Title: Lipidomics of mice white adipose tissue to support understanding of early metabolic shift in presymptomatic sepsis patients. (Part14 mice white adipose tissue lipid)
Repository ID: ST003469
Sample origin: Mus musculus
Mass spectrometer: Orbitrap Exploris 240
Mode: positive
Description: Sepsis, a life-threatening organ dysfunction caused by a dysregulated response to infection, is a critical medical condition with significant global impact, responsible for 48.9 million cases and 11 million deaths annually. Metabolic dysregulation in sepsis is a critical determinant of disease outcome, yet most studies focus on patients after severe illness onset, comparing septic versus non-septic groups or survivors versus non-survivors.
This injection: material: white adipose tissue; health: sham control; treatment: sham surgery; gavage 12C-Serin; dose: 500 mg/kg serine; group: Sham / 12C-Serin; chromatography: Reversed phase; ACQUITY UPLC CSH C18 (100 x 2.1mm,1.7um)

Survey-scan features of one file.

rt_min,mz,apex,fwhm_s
10.58,702.214,3.4e5,26
10.59,1020.220,1.7e6,10
10.59,999.180,1.5e6,9
10.59,268.978,8.8e5,10
10.59,554.176,2.9e5,5
10.60,744.554,1.3e6,12
10.60,999.115,6.6e5,6
10.60,778.587,4.4e5,8
10.60,360.029,4.2e5,10
10.61,924.270,4.1e5,14
10.61,983.267,3.8e5,6
10.61,227.449,3.5e5,4
10.62,706.496,1.5e6,9
10.62,1025.300,9.8e5,12
10.62,1342.927,6.0e5,6
10.62,1370.958,5.1e5,5
10.62,1372.963,3.5e5,5
10.62,1100.266,2.9e5,9
10.64,683.490,3.3e5,9
10.64,628.195,2.9e5,68
10.65,694.495,6.8e5,8
10.65,703.413,5.0e5,9
10.65,282.905,3.8e5,16
10.65,214.918,3.0e5,16
10.65,463.131,2.3e5,4
10.66,687.442,5.3e5,7
10.66,721.507,4.9e5,10
10.66,736.456,4.6e5,3
10.66,925.271,2.9e5,15
10.66,300.062,2.3e5,4
10.66,432.280,2.1e5,101
10.66,372.102,1.9e5,15
10.66,759.565,1.7e5,5
10.68,1048.200,3.9e5,10
10.68,736.474,2.9e5,5
10.68,927.257,2.3e5,6
10.68,496.421,1.8e5,17
10.68,572.437,1.7e5,18
10.69,288.922,3.1e5,19
10.69,850.251,2.3e5,53
